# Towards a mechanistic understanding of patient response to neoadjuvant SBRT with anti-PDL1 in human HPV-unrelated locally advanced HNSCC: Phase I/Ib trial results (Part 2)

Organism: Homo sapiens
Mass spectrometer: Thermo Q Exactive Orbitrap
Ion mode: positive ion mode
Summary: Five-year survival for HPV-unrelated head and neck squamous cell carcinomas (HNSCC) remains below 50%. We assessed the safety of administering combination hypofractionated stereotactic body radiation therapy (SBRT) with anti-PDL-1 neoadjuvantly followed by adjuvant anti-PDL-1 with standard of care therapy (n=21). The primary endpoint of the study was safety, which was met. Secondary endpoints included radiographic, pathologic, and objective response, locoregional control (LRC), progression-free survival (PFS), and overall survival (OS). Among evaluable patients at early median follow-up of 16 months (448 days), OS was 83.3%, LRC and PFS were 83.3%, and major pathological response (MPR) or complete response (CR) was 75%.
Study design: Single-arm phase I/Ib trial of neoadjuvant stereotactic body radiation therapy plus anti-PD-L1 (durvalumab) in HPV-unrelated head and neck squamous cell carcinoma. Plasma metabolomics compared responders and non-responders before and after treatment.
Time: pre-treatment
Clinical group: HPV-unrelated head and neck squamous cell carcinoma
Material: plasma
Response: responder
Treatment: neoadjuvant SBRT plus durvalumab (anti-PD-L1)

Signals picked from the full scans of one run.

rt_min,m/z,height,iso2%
4.89,145.980,1.9e4,-
4.90,199.001,2.0e4,-
4.90,250.147,2.0e4,-
4.90,173.081,1.9e4,-
4.91,99.014,9.2e4,-
4.91,135.102,2.9e4,-
4.91,334.911,2.7e4,-
4.91,99.092,2.1e4,-
4.91,96.515,2.1e4,-
4.93,129.054,2.4e4,-
4.93,76.076,1.7e4,-
4.94,110.060,1.6e4,-
4.95,129.091,1.7e4,-
4.96,241.216,2.1e4,-
4.96,237.221,1.7e4,-
4.97,211.130,1.7e4,-
4.97,121.101,1.5e4,-
4.98,167.963,1.7e4,-
4.98,153.936,1.8e4,-
